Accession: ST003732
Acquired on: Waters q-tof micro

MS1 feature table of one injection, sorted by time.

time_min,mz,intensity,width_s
6.61,924.742,6.6e3,7
6.61,760.642,5.5e3,2
6.61,565.558,4.7e3,2
6.61,781.575,4.6e3,3
6.61,583.568,3.3e3,2
6.61,607.563,2.3e3,3
6.61,925.769,1.7e3,3
6.61,817.634,1.4e3,2
6.62,605.548,7.5e3,2
6.62,313.275,2.8e3,3
6.62,826.708,1.7e3,1
6.62,801.668,1.3e3,2
6.62,923.729,5.9e3,3
6.62,765.601,4.0e3,2
6.62,1027.788,1.7e3,2
6.63,1026.792,3.1e3,3
6.63,634.650,2.9e3,2
6.63,692.702,1.4e3,1
6.63,656.640,1.3e3,2
6.64,663.523,1.7e3,2
6.64,1078.820,2.7e3,3
6.64,647.557,2.7e3,3
6.64,663.533,2.1e3,3
6.64,950.758,5.0e3,4
6.64,925.743,3.8e3,7
6.64,895.691,2.8e3,4
6.64,936.668,1.6e3,1
6.65,868.676,4.9e3,3
6.65,686.646,1.5e3,2
6.65,831.727,1.4e3,3
6.66,951.761,3.2e3,3
6.66,1052.807,8.9e3,2
6.66,664.661,2.0e3,2
6.67,686.640,2.0e3,2
6.67,832.696,2.9e3,1
6.67,738.652,1.7e3,1
6.67,706.548,1.6e3,3
6.68,817.612,1.6e3,2
6.68,741.603,5.2e3,6
6.68,684.615,3.8e3,4
6.68,705.544,3.5e3,3
6.68,833.591,2.3e3,2
6.68,690.579,1.3e3,3
6.69,758.579,4.1e3,6
6.69,738.655,3.1e3,5
6.69,722.511,1.9e3,11
6.69,998.757,1.6e3,4
6.69,710.631,8.6e3,3
6.69,736.646,8.4e3,6
6.69,731.560,7.3e3,3
6.69,882.731,1.4e3,4
6.69,715.590,7.1e3,2
6.69,689.570,2.5e3,2
6.69,751.656,1.5e3,2
6.71,732.567,3.1e3,4
6.71,856.682,2.8e3,2
6.71,638.646,2.8e3,3
6.71,226.952,1.6e3,23
6.71,856.675,2.8e3,2
6.71,865.716,2.4e3,2
6.71,818.701,2.0e3,2
6.71,658.650,6.9e3,3
6.71,734.716,2.9e3,1
6.71,677.660,2.2e3,3
6.71,660.617,1.7e3,2
6.72,698.643,8.9e3,3
6.72,676.659,4.9e3,2
6.72,714.617,4.7e3,2
6.72,715.607,4.4e3,1
6.72,878.819,1.9e3,1
6.72,1079.829,1.4e3,3
6.73,783.592,4.3e3,3
6.73,757.575,7.2e3,6
6.73,708.509,2.7e3,16
6.75,762.661,4.9e3,3
6.75,764.674,2.9e3,4
6.75,767.619,2.5e3,3
6.75,759.576,1.7e3,6
6.75,803.689,1.4e3,4
6.75,737.648,5.1e3,7
6.75,912.755,1.7e3,2
6.75,1024.771,1.6e3,4
6.75,1050.785,1.4e3,3
6.76,550.592,2.5e3,2
6.76,790.694,1.3e3,5
6.76,764.661,3.1e3,2
6.76,852.643,2.4e3,2
6.76,658.659,1.7e3,3
6.76,716.594,1.6e3,2
6.77,790.549,1.6e3,3
6.77,764.634,1.4e3,2
6.77,694.684,5.5e3,2
6.77,635.637,1.5e3,3
6.78,676.647,1.7e3,1
6.78,912.742,3.8e3,3
6.78,924.744,3.0e3,3
6.79,1000.766,2.6e3,2
6.80,838.692,1.7e3,3
6.80,1006.781,1.5e3,3
6.80,840.723,2.5e3,1
6.80,859.625,2.5e3,2
6.80,1054.819,2.9e3,4
6.80,1000.773,2.5e3,2
6.81,862.714,3.1e3,2
6.81,809.607,2.9e3,3
6.81,789.667,1.6e3,3
6.81,1052.805,1.4e3,2
6.81,793.638,1.4e3,3
6.81,784.590,1.5e3,3
6.82,835.616,1.5e3,2
6.82,790.552,1.8e3,3
6.82,834.602,1.4e3,1
6.82,964.773,1.3e3,3
6.82,817.633,1.9e3,3
6.82,767.627,1.6e3,1
6.83,860.712,6.3e3,2
6.83,812.677,2.8e3,4
6.83,884.749,1.5e3,3
6.84,886.728,6.6e3,3
6.84,974.756,1.5e3,1
6.84,1078.813,1.4e3,2
6.84,845.744,2.0e3,2
6.85,790.561,2.2e3,12
6.85,678.677,1.0e4,2
6.85,858.733,3.0e3,6
6.85,950.755,2.6e3,3
6.85,975.758,1.4e3,3
6.86,698.898,1.1e4,1
6.86,754.694,6.8e3,3
6.86,772.572,2.7e3,2
6.86,771.574,6.7e3,3
6.86,699.055,3.7e3,1
6.86,1016.813,1.6e3,2
6.87,951.761,1.5e3,2
6.87,1016.802,1.5e3,5
6.87,990.786,1.6e3,7
6.88,815.694,1.9e3,3
6.88,750.663,2.4e3,3
6.88,326.378,1.4e3,3
6.89,706.588,1.5e3,2
6.89,790.682,1.4e3,4
6.89,724.645,2.3e3,4
6.89,1080.834,2.0e3,4
6.90,793.633,2.2e3,3
6.90,710.714,9.3e3,2
6.90,920.313,8.4e3,2
6.90,690.617,6.9e3,2
6.90,832.714,4.5e3,2
6.90,789.677,3.2e3,4
6.92,696.691,1.9e3,3
6.92,722.504,1.5e3,5
6.92,888.688,4.4e3,3
6.92,886.679,2.4e3,2
6.92,197.081,1.8e3,2
6.92,953.779,1.4e3,2
6.93,976.774,8.1e3,3
6.93,901.648,3.2e3,3
6.93,468.421,1.4e3,1
6.93,762.658,1.6e3,2
6.93,844.688,1.4e3,3
6.94,1002.792,2.9e3,4
6.94,1028.803,2.8e3,3
6.95,1003.781,1.4e3,2
6.95,326.377,1.5e3,11
6.95,948.741,2.8e3,2
6.95,855.724,1.6e3,3
6.96,835.621,5.0e3,3
6.96,1054.820,4.6e3,2
6.96,686.642,4.5e3,2
6.96,819.646,3.5e3,3
6.96,702.615,2.7e3,3
6.96,722.705,2.0e3,2
6.96,646.650,4.3e3,2
6.96,664.659,2.7e3,3
6.96,903.757,1.9e3,3
6.96,1054.851,1.7e3,2
6.96,929.772,1.6e3,3
6.96,842.722,1.3e3,3
6.97,814.691,4.9e3,3
6.97,722.718,1.6e3,1
6.97,952.773,9.6e3,5
6.97,871.732,1.8e3,4
6.97,789.680,2.5e3,4
6.98,950.758,5.0e3,2
6.98,717.589,1.4e3,2
6.98,793.630,3.9e3,4
6.98,810.607,3.0e3,3
6.98,809.492,1.7e3,2
6.98,887.703,1.6e3,2
6.98,830.419,1.4e3,2
6.99,788.676,5.8e3,4
6.99,809.606,4.6e3,3
6.99,1080.836,2.3e3,3
6.99,829.701,2.0e3,3
6.99,794.639,2.0e3,3
7.00,903.748,2.0e3,5
7.00,922.727,5.6e3,3
7.00,964.698,2.1e3,2
7.01,1027.789,1.4e3,4
7.01,896.710,7.7e3,2
7.01,990.713,2.2e3,2
7.01,367.339,1.5e3,2
7.02,721.534,1.4e3,2
7.02,760.605,2.5e3,1
7.02,1053.804,2.0e3,3
7.02,885.699,1.5e3,3
7.02,1026.788,2.6e3,3
7.03,1052.798,1.6e3,6
7.03,722.509,1.6e3,8
7.04,806.699,2.6e3,3
7.04,850.704,1.6e3,1
7.04,887.655,1.4e3,2
7.05,636.661,2.5e3,3
7.05,848.690,3.7e3,2
7.05,885.663,1.4e3,2
7.06,793.710,2.8e3,4
7.06,770.635,5.5e3,5
7.06,805.704,5.4e3,5
7.06,779.688,6.6e3,4
7.06,733.575,5.6e3,5
7.06,717.601,4.2e3,4
7.06,578.587,3.6e3,1
7.06,906.849,2.7e3,2
7.06,600.572,2.4e3,2
7.06,806.726,1.5e3,2
7.07,792.703,4.9e3,5
7.07,753.665,1.6e3,2
7.07,712.645,1.0e4,4
7.07,791.693,4.6e3,5
7.07,811.618,3.4e3,9
7.07,753.674,1.6e3,2
7.09,1056.834,8.2e3,3
7.09,790.692,4.9e3,9
7.09,666.671,1.7e3,2
7.09,990.788,1.3e3,2
7.10,967.816,4.0e3,3
7.10,859.698,2.1e3,2
7.11,908.744,1.4e3,3
7.11,891.743,2.6e3,2
7.11,877.716,2.4e3,2
7.11,858.693,4.0e3,3
7.12,878.736,3.9e3,2
7.12,167.071,1.5e3,2
7.12,833.681,4.5e3,2
7.12,892.739,2.6e3,10
7.12,891.731,2.1e3,3
7.12,902.651,1.8e3,6
7.13,914.757,5.3e3,6
7.13,834.675,2.3e3,3
7.13,940.773,4.7e3,3
7.13,837.636,2.0e3,9
7.13,1028.805,5.7e3,2
7.13,338.341,2.4e3,4
7.13,966.788,2.1e3,5
7.13,921.744,2.0e3,3
7.14,660.666,7.4e3,3
7.14,736.730,2.9e3,2
7.14,952.770,2.2e3,2
7.14,1080.838,1.8e3,3
7.14,717.626,1.7e3,3
7.14,186.222,1.6e3,36
7.14,700.658,8.4e3,2
7.14,678.674,5.6e3,3
7.14,821.671,1.8e3,2
7.14,722.510,1.5e3,8
7.14,838.641,1.5e3,3
7.14,664.447,1.4e3,1
7.14,886.676,2.5e3,2
7.14,1082.851,2.0e3,5
7.14,992.797,1.9e3,3
7.15,716.630,3.2e3,3
7.15,861.649,1.7e3,1
7.15,913.677,1.5e3,3
7.15,888.659,1.7e3,3
7.16,1018.823,1.7e3,4
7.16,822.667,1.4e3,3
7.16,338.344,3.1e3,3
7.16,795.647,2.9e3,8
7.16,842.728,1.6e3,2
7.16,861.641,3.1e3,2
7.16,866.719,2.4e3,2
7.16,845.663,2.3e3,3
7.16,871.683,1.6e3,2
7.17,840.708,3.7e3,2
7.17,912.774,1.5e3,1
7.17,994.330,6.6e3,2
7.17,998.321,1.5e3,2
7.18,888.738,4.8e3,3
7.18,984.797,2.0e3,2
7.18,959.784,2.0e3,3
7.18,449.274,1.5e3,3
7.18,893.738,1.9e3,3
7.18,918.750,1.8e3,2
7.18,1018.809,1.4e3,4
7.18,886.772,2.0e3,2
7.18,790.562,1.9e3,8
7.18,958.776,1.7e3,2
7.18,722.503,1.3e3,3
7.19,547.473,4.4e3,4
7.19,576.507,2.1e3,4
7.19,897.696,1.6e3,3
7.19,1002.784,1.4e3,3
7.19,760.575,1.4e3,2
7.19,886.761,3.2e3,3
7.19,940.765,1.6e3,2
7.19,939.685,1.5e3,3
7.19,913.659,1.3e3,2
7.19,978.785,1.9e3,4
7.20,664.457,2.5e3,2
7.20,919.756,2.0e3,3
7.20,548.476,1.4e3,5
7.20,1018.823,1.3e3,1
7.21,509.363,1.9e3,2
7.21,949.734,1.5e3,1
7.21,887.777,1.4e3,2
7.21,888.683,4.2e3,3
7.21,237.113,3.4e3,2
7.21,177.164,2.2e3,3
7.21,399.253,2.1e3,1
7.21,845.678,2.1e3,2
7.21,163.149,2.1e3,4
7.21,331.195,1.7e3,2
7.21,937.779,1.7e3,2
7.21,671.512,1.4e3,2
7.21,259.241,1.3e3,3
7.22,778.690,3.6e3,6
7.22,149.133,2.4e3,3
7.22,573.490,2.0e3,2
7.22,603.443,2.0e3,1
7.22,781.612,1.9e3,2
7.22,535.378,1.8e3,2
7.22,467.315,1.7e3,2
7.22,441.298,1.4e3,3
7.22,575.503,5.2e3,8
7.22,822.664,1.7e3,3
7.22,191.179,1.6e3,2
7.22,667.619,1.6e3,3
7.22,217.195,1.6e3,4
7.22,713.555,1.5e3,3
7.22,754.691,1.5e3,2
7.22,455.320,1.4e3,3
7.22,645.481,1.4e3,2
7.22,395.373,1.4e3,2
7.22,893.768,1.3e3,2
7.23,726.664,5.5e3,2
7.23,918.759,3.3e3,8
7.23,263.127,2.4e3,2
7.23,645.488,1.7e3,2
7.23,109.102,1.6e3,4
7.23,925.759,1.3e3,3
7.23,816.709,6.2e3,4
7.23,1030.822,4.7e3,5
7.23,783.649,1.6e3,5
7.23,752.678,5.3e3,3
7.23,790.558,2.6e3,5
7.23,821.663,2.5e3,4
7.24,757.633,2.2e3,3
7.24,731.619,1.7e3,3
7.24,857.729,1.5e3,7
7.24,369.349,2.7e3,5
7.24,918.748,1.9e3,5
7.24,910.764,2.7e3,2
7.24,257.228,2.4e3,3
7.24,994.780,2.3e3,3
7.24,135.117,1.6e3,4
7.24,147.117,1.5e3,3
7.25,1156.002,6.8e3,2
7.25,584.541,2.4e3,2
7.25,161.133,2.4e3,3
7.25,285.259,1.9e3,3
7.25,995.797,1.8e3,2
7.25,1057.825,1.7e3,3
7.25,1151.049,1.7e3,2
7.26,664.458,3.7e3,4
7.26,1056.836,3.1e3,4
7.26,969.782,2.0e3,3
7.26,203.180,1.9e3,4
7.26,243.209,1.4e3,3
7.27,1004.803,1.1e4,3
7.27,680.693,8.1e3,3
7.27,702.673,3.8e3,2
7.27,895.749,1.7e3,2
7.27,969.767,1.5e3,1
7.28,573.489,1.6e3,2
7.28,752.665,1.5e3,1
7.28,897.762,1.4e3,3
7.28,950.756,5.7e3,3
7.28,976.767,5.6e3,3
7.29,944.773,3.1e3,8
7.29,883.753,2.4e3,2
7.29,1009.834,1.6e3,4
7.29,1002.784,1.9e3,4
7.29,919.760,1.5e3,2
7.29,891.752,1.4e3,3
7.29,966.724,1.4e3,2
7.29,985.549,1.3e3,2
7.29,842.724,6.3e3,3
7.29,869.742,3.6e3,9
7.29,894.750,2.5e3,5
7.29,857.678,1.5e3,1
